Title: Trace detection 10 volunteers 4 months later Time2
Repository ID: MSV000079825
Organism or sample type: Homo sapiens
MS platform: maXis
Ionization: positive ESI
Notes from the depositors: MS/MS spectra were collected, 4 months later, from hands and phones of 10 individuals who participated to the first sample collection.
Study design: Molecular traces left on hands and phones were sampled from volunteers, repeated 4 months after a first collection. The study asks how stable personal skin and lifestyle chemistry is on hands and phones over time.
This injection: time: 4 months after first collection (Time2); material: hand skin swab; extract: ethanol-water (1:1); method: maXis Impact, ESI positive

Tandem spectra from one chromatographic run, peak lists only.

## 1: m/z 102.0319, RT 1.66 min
| m/z | rel. int. |
|---|---|
| 79.0159 | 69 |
| 83.0140 | 10 |
| 84.9547 | 9 |
| 87.9431 | 12 |
| 87.9692 | 8 |
| 88.0214 | 100 |
| 88.1000 | 3 |
| 89.0260 | 15 |
| 90.0516 | 2 |
| 90.9035 | 3 |
| 91.0273 | 15 |
| 97.0249 | 21 |
| 100.0300 | 9 |

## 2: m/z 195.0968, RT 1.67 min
| m/z | rel. int. |
|---|---|
| 83.0177 | 46 |
| 99.9353 | 29 |
| 102.0172 | 52 |
| 102.9521 | 72 |
| 117.0924 | 41 |
| 125.9882 | 42 |
| 132.0005 | 46 |
| 132.0417 | 35 |
| 136.0703 | 100 |
| 138.0337 | 36 |
| 152.0441 | 53 |
| 157.0367 | 61 |
| 158.0434 | 46 |
| 162.9473 | 14 |
| 164.9657 | 33 |
| 170.1073 | 54 |
| 172.8830 | 25 |
| 175.0461 | 49 |
| 177.0848 | 16 |
| 185.0570 | 46 |
| 195.0975 | 68 |

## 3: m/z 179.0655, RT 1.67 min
| m/z | rel. int. |
|---|---|
| 101.0046 | 71 |
| 115.0405 | 63 |
| 121.0645 | 54 |
| 136.8740 | 13 |
| 137.0789 | 86 |
| 138.0781 | 56 |
| 143.1093 | 76 |
| 143.9962 | 38 |
| 144.0535 | 12 |
| 149.0722 | 85 |
| 150.0165 | 62 |
| 151.0151 | 53 |
| 159.1111 | 95 |
| 160.0413 | 65 |
| 167.0170 | 73 |
| 167.0427 | 58 |
| 171.0848 | 100 |
| 174.0469 | 46 |
| 176.0481 | 62 |
| 179.0638 | 74 |

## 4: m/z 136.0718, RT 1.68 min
| m/z | rel. int. |
|---|---|
| 93.0739 | 9 |
| 99.9791 | 8 |
| 110.0098 | 11 |
| 122.0344 | 9 |
| 133.0292 | 8 |
| 133.0568 | 9 |
| 133.0774 | 4 |
| 136.0720 | 100 |

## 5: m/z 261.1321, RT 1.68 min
| m/z | rel. int. |
|---|---|
| 86.0959 | 93 |
| 114.0904 | 57 |
| 121.0317 | 71 |
| 125.0914 | 65 |
| 130.0505 | 57 |
| 132.1031 | 100 |
| 143.1094 | 59 |
| 153.0495 | 52 |
| 153.0717 | 54 |
| 167.1096 | 58 |
| 171.0874 | 81 |
| 183.0955 | 61 |
| 183.1128 | 68 |
| 198.1071 | 60 |
| 205.0865 | 64 |
| 217.1234 | 52 |
| 226.7859 | 82 |
| 233.0820 | 60 |
| 239.0068 | 73 |
| 240.9554 | 53 |
| 255.0358 | 54 |
| 257.0676 | 51 |

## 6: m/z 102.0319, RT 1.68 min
| m/z | rel. int. |
|---|---|
| 79.0152 | 21 |
| 80.0220 | 16 |
| 80.0757 | 5 |
| 80.9687 | 4 |
| 88.0227 | 100 |
| 88.0664 | 2 |
| 89.0247 | 13 |
| 90.8978 | 4 |
| 91.0261 | 17 |
| 91.9739 | 6 |
| 92.9261 | 4 |
| 97.0275 | 53 |
| 100.0307 | 26 |

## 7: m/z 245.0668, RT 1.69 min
| m/z | rel. int. |
|---|---|
| 85.0226 | 42 |
| 97.9911 | 38 |
| 123.0788 | 43 |
| 149.0941 | 55 |
| 155.0727 | 36 |
| 174.9803 | 36 |
| 175.1146 | 53 |
| 181.0533 | 40 |
| 183.1128 | 40 |
| 193.0941 | 55 |
| 199.0582 | 50 |
| 200.0700 | 45 |
| 204.0874 | 49 |
| 209.1537 | 41 |
| 211.1185 | 67 |
| 213.0749 | 36 |
| 217.0689 | 100 |
| 219.0515 | 50 |
| 223.0877 | 45 |
| 229.1237 | 43 |
| 235.0755 | 50 |
| 245.0704 | 77 |

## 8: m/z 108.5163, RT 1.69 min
| m/z | rel. int. |
|---|---|
| 89.5010 | 75 |
| 90.5017 | 75 |
| 91.0497 | 58 |
| 97.5114 | 80 |
| 97.8867 | 46 |
| 98.3520 | 46 |
| 98.5122 | 88 |
| 98.9886 | 49 |
| 99.5100 | 80 |
| 105.5410 | 82 |
| 106.5361 | 100 |

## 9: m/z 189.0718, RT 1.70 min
| m/z | rel. int. |
|---|---|
| 93.0220 | 23 |
| 93.0643 | 22 |
| 98.9688 | 21 |
| 113.9417 | 29 |
| 121.9619 | 21 |
| 122.9596 | 25 |
| 125.9830 | 22 |
| 127.0516 | 29 |
| 130.0845 | 24 |
| 141.9568 | 22 |
| 141.9805 | 24 |
| 142.0635 | 21 |
| 143.0658 | 22 |
| 143.1068 | 25 |
| 144.0820 | 35 |
| 146.0586 | 100 |
| 148.0606 | 24 |
| 160.0741 | 23 |
| 170.0598 | 23 |
| 178.1192 | 30 |
| 179.0847 | 24 |
| 189.0698 | 64 |

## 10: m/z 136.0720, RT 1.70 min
| m/z | rel. int. |
|---|---|
| 87.0440 | 10 |
| 117.9598 | 29 |
| 121.0865 | 14 |
| 123.0898 | 11 |
| 124.0301 | 15 |
| 133.0270 | 10 |
| 136.0733 | 100 |

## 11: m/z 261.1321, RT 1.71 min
| m/z | rel. int. |
|---|---|
| 86.0968 | 13 |
| 125.0985 | 13 |
| 132.1060 | 18 |
| 143.1068 | 15 |
| 153.0225 | 12 |
| 183.1010 | 26 |
| 198.1147 | 14 |
| 199.0616 | 12 |
| 215.0287 | 13 |
| 216.1333 | 15 |
| 217.0428 | 19 |
| 220.8727 | 12 |
| 221.0768 | 15 |
| 221.9744 | 13 |
| 225.1137 | 13 |
| 233.0811 | 16 |
| 235.0817 | 14 |
| 243.1352 | 15 |
| 245.0697 | 13 |
| 249.0609 | 14 |
| 252.1548 | 13 |
| 261.1290 | 100 |

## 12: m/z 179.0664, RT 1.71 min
| m/z | rel. int. |
|---|---|
| 84.0801 | 53 |
| 108.9873 | 44 |
| 119.0540 | 34 |
| 132.0041 | 42 |
| 134.0389 | 54 |
| 143.8315 | 10 |
| 146.0358 | 44 |
| 147.0574 | 52 |
| 150.0170 | 46 |
| 151.9117 | 20 |
| 155.0653 | 59 |
| 156.9820 | 37 |
| 157.0493 | 24 |
| 157.0742 | 48 |
| 157.9760 | 29 |
| 159.0610 | 29 |
| 167.0428 | 40 |
| 175.0277 | 39 |
| 179.0676 | 100 |

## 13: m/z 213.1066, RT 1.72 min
| m/z | rel. int. |
|---|---|
| 84.9565 | 32 |
| 125.9843 | 100 |
| 142.1252 | 34 |
| 143.9973 | 31 |
| 145.0058 | 26 |
| 149.0965 | 34 |
| 149.1136 | 30 |
| 151.1106 | 24 |
| 153.0569 | 31 |
| 153.9916 | 36 |
| 154.9637 | 25 |
| 155.1049 | 25 |
| 159.0786 | 22 |
| 166.1411 | 31 |
| 170.0945 | 28 |
| 174.0207 | 37 |
| 185.0246 | 30 |
| 191.0173 | 32 |
| 194.9793 | 27 |
| 195.1127 | 31 |
| 210.1364 | 30 |
| 211.0491 | 33 |

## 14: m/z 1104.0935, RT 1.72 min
| m/z | rel. int. |
|---|---|
| 179.0688 | 10 |
| 181.0825 | 13 |
| 183.0617 | 10 |
| 183.0988 | 100 |
| 183.1479 | 13 |
| 184.1045 | 13 |
| 185.1035 | 10 |
| 354.0847 | 10 |
| 490.8539 | 10 |
| 525.3930 | 14 |
| 555.9044 | 10 |
| 568.0436 | 12 |
| 666.1018 | 11 |
| 744.1285 | 10 |
| 833.6430 | 14 |
| 841.4417 | 10 |
| 873.9699 | 14 |
| 904.1204 | 11 |
| 909.0342 | 14 |
| 943.9771 | 11 |
| 944.9839 | 10 |
| 1010.9286 | 10 |

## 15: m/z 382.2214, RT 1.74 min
| m/z | rel. int. |
|---|---|
| 97.1007 | 46 |
| 123.0479 | 46 |
| 125.0918 | 48 |
| 137.1326 | 51 |
| 152.0442 | 46 |
| 182.0802 | 44 |
| 183.0939 | 38 |
| 184.9461 | 41 |
| 188.0527 | 41 |
| 192.0474 | 38 |
| 223.0919 | 100 |
| 225.1375 | 39 |
| 226.1134 | 42 |
| 248.0255 | 56 |
| 252.1169 | 39 |
| 263.0952 | 39 |
| 291.0905 | 39 |
| 295.1965 | 39 |
| 296.1958 | 39 |
| 314.2183 | 45 |
| 321.0320 | 39 |
| 341.2419 | 46 |

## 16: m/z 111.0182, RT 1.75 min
| m/z | rel. int. |
|---|---|
| 79.0191 | 33 |
| 83.0450 | 30 |
| 88.0058 | 33 |
| 88.0214 | 57 |
| 92.8571 | 12 |
| 93.1142 | 9 |
| 95.9568 | 20 |
| 97.0076 | 40 |
| 97.0294 | 59 |
| 97.9853 | 25 |
| 98.0089 | 35 |
| 98.9609 | 22 |
| 99.0099 | 100 |
| 99.9474 | 15 |
| 100.0124 | 36 |
| 100.0429 | 14 |
| 100.0628 | 6 |
| 104.0334 | 29 |
| 109.0178 | 31 |
| 109.0393 | 30 |

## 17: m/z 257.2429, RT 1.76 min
| m/z | rel. int. |
|---|---|
| 97.0968 | 41 |
| 133.0867 | 52 |
| 141.0170 | 92 |
| 157.0643 | 38 |
| 163.0746 | 66 |
| 163.9908 | 43 |
| 169.0216 | 36 |
| 176.9473 | 46 |
| 181.0451 | 39 |
| 181.1442 | 23 |
| 192.8814 | 46 |
| 197.1335 | 29 |
| 199.1001 | 41 |
| 200.1799 | 42 |
| 203.2042 | 59 |
| 215.9608 | 47 |
| 217.9778 | 68 |
| 223.1175 | 50 |
| 233.0934 | 30 |
| 239.1479 | 34 |
| 241.1842 | 31 |
| 257.2468 | 100 |

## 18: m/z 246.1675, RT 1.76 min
| m/z | rel. int. |
|---|---|
| 121.0384 | 34 |
| 125.0585 | 27 |
| 127.0046 | 44 |
| 129.0900 | 57 |
| 154.9068 | 31 |
| 155.0356 | 36 |
| 155.0728 | 22 |
| 177.0638 | 32 |
| 181.0879 | 25 |
| 183.1049 | 8 |
| 183.1264 | 16 |
| 188.1128 | 30 |
| 198.0540 | 26 |
| 199.0590 | 25 |
| 201.0763 | 35 |
| 209.0762 | 24 |
| 217.0705 | 31 |
| 225.0750 | 66 |
| 230.1281 | 34 |
| 231.1255 | 29 |
| 233.0417 | 23 |
| 246.1713 | 100 |

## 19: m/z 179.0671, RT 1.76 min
| m/z | rel. int. |
|---|---|
| 87.9395 | 26 |
| 97.9873 | 36 |
| 103.1320 | 38 |
| 128.9634 | 41 |
| 131.9709 | 32 |
| 132.0098 | 43 |
| 137.0511 | 48 |
| 139.9602 | 43 |
| 144.0035 | 35 |
| 146.1153 | 19 |
| 147.0430 | 36 |
| 157.0195 | 28 |
| 157.0918 | 35 |
| 160.1095 | 27 |
| 179.0674 | 100 |

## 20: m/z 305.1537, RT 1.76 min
| m/z | rel. int. |
|---|---|
| 107.0883 | 34 |
| 129.0516 | 40 |
| 137.0599 | 41 |
| 138.0597 | 34 |
| 154.0904 | 32 |
| 164.9173 | 29 |
| 191.0559 | 35 |
| 203.0255 | 36 |
| 209.0762 | 38 |
| 211.9638 | 38 |
| 217.1001 | 36 |
| 223.1235 | 32 |
| 227.0499 | 33 |
| 237.0235 | 32 |
| 245.0732 | 48 |
| 245.1130 | 37 |
| 257.1507 | 33 |
| 264.2199 | 29 |
| 265.0099 | 40 |
| 265.0358 | 32 |
| 281.0697 | 32 |
| 305.1580 | 100 |

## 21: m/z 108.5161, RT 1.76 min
| m/z | rel. int. |
|---|---|
| 80.9275 | 94 |
| 89.9365 | 52 |
| 100.0369 | 100 |
| 105.0182 | 82 |

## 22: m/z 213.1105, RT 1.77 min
| m/z | rel. int. |
|---|---|
| 81.0672 | 29 |
| 84.9621 | 34 |
| 102.9684 | 35 |
| 110.9773 | 39 |
| 125.9841 | 94 |
| 136.0789 | 40 |
| 143.9954 | 74 |
| 147.0043 | 39 |
| 149.9386 | 36 |
| 153.0496 | 37 |
| 162.0063 | 41 |
| 164.0520 | 45 |
| 167.1381 | 28 |
| 171.1005 | 32 |
| 172.9460 | 43 |
| 181.0799 | 28 |
| 185.0220 | 52 |
| 187.0552 | 48 |
| 194.0828 | 44 |
| 196.1400 | 34 |
| 211.0550 | 30 |
| 213.1081 | 100 |

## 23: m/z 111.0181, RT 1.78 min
| m/z | rel. int. |
|---|---|
| 79.0171 | 53 |
| 87.0026 | 100 |
| 88.0086 | 33 |
| 88.0235 | 51 |
| 89.0047 | 60 |
| 90.0064 | 18 |
| 91.0042 | 39 |
| 91.0270 | 37 |
| 92.9415 | 40 |
| 96.0056 | 36 |
| 97.0088 | 44 |
| 97.0263 | 39 |
| 98.9582 | 41 |
| 99.0122 | 77 |
| 99.9196 | 38 |
| 100.0071 | 42 |
| 101.9671 | 18 |
| 102.0315 | 41 |
| 102.9785 | 8 |
| 109.0173 | 46 |
| 111.0205 | 32 |

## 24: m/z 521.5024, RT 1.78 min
| m/z | rel. int. |
|---|---|
| 199.0637 | 54 |
| 215.0173 | 41 |
| 221.0770 | 41 |
| 223.0879 | 38 |
| 229.0698 | 43 |
| 267.1559 | 49 |
| 272.9940 | 56 |
| 274.0111 | 46 |
| 294.9131 | 38 |
| 295.0703 | 48 |
| 312.9640 | 43 |
| 325.1031 | 44 |
| 337.1052 | 100 |
| 377.0315 | 41 |
| 428.9058 | 50 |
| 432.3957 | 40 |
| 434.9529 | 41 |
| 453.9630 | 43 |
| 482.1976 | 47 |
| 498.4982 | 92 |
| 499.1478 | 66 |
| 507.5018 | 41 |

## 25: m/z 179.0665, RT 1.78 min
| m/z | rel. int. |
|---|---|
| 93.0701 | 85 |
| 114.9724 | 85 |
| 121.0231 | 74 |
| 129.9530 | 82 |
| 132.0064 | 62 |
| 133.0799 | 52 |
| 136.0767 | 82 |
| 136.9231 | 51 |
| 139.0435 | 89 |
| 140.0545 | 77 |
| 143.1117 | 62 |
| 144.0060 | 81 |
| 151.0203 | 62 |
| 152.9488 | 23 |
| 155.9962 | 22 |
| 159.0536 | 59 |
| 160.0768 | 56 |
| 162.0090 | 58 |
| 162.9933 | 26 |
| 166.0592 | 100 |
| 167.0250 | 96 |
| 173.0220 | 62 |

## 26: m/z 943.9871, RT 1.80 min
| m/z | rel. int. |
|---|---|
| 123.0391 | 30 |
| 287.9818 | 35 |
| 364.8994 | 33 |
| 365.1428 | 27 |
| 483.9777 | 37 |
| 530.9551 | 24 |
| 531.8727 | 39 |
| 585.5470 | 48 |
| 624.1760 | 28 |
| 636.1765 | 22 |
| 652.9514 | 38 |
| 669.5377 | 27 |
| 682.2297 | 18 |
| 692.6921 | 31 |
| 704.6124 | 26 |
| 714.8932 | 27 |
| 729.6017 | 19 |
| 778.2084 | 20 |
| 784.1157 | 33 |
| 928.3619 | 20 |
| 941.4941 | 21 |
| 943.9856 | 100 |

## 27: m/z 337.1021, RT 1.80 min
| m/z | rel. int. |
|---|---|
| 137.0581 | 42 |
| 173.0979 | 31 |
| 179.1168 | 26 |
| 181.0772 | 33 |
| 183.0914 | 35 |
| 183.1129 | 43 |
| 206.1002 | 42 |
| 223.0913 | 24 |
| 223.1264 | 47 |
| 225.1048 | 36 |
| 259.0916 | 33 |
| 292.1306 | 27 |
| 294.9232 | 27 |
| 303.0791 | 44 |
| 305.0364 | 36 |
| 311.0233 | 22 |
| 311.0514 | 24 |
| 314.1444 | 23 |
| 316.0486 | 47 |
| 335.1152 | 24 |
| 335.1886 | 32 |
| 337.1037 | 100 |

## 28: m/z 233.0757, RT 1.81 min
| m/z | rel. int. |
|---|---|
| 101.0467 | 27 |
| 125.1001 | 30 |
| 128.9860 | 25 |
| 132.9559 | 21 |
| 143.1235 | 34 |
| 145.9782 | 23 |
| 147.0743 | 22 |
| 149.0577 | 22 |
| 162.9678 | 27 |
| 164.9837 | 32 |
| 168.9311 | 23 |
| 170.9626 | 22 |
| 190.8936 | 26 |
| 191.9786 | 26 |
| 192.9975 | 36 |
| 209.0877 | 31 |
| 211.0565 | 37 |
| 215.0668 | 28 |
| 215.1281 | 27 |
| 216.0837 | 30 |
| 220.1310 | 51 |
| 233.0774 | 100 |

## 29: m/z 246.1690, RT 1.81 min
| m/z | rel. int. |
|---|---|
| 93.0125 | 54 |
| 107.0533 | 60 |
| 125.0941 | 62 |
| 134.0966 | 70 |
| 141.8217 | 20 |
| 141.9260 | 17 |
| 158.0186 | 16 |
| 160.9820 | 41 |
| 169.0604 | 40 |
| 181.9701 | 22 |
| 182.0587 | 52 |
| 182.0937 | 35 |
| 187.0416 | 45 |
| 187.1026 | 100 |
| 198.1436 | 52 |
| 227.0559 | 46 |
| 229.0576 | 50 |
| 230.1402 | 47 |
| 246.1702 | 46 |

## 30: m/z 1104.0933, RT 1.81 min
| m/z | rel. int. |
|---|---|
| 165.0911 | 12 |
| 181.0809 | 31 |
| 183.0990 | 100 |
| 184.1088 | 25 |
| 265.1459 | 17 |
| 470.9144 | 18 |
| 483.0149 | 19 |
| 501.1772 | 17 |
| 642.0027 | 16 |
| 662.8803 | 15 |
| 687.4953 | 15 |
| 703.5351 | 15 |
| 721.8116 | 18 |
| 737.1148 | 21 |
| 758.0975 | 19 |
| 768.9752 | 18 |
| 798.1045 | 18 |
| 860.9165 | 16 |
| 922.0057 | 12 |
| 943.9898 | 21 |
| 952.9606 | 14 |
| 955.5797 | 22 |
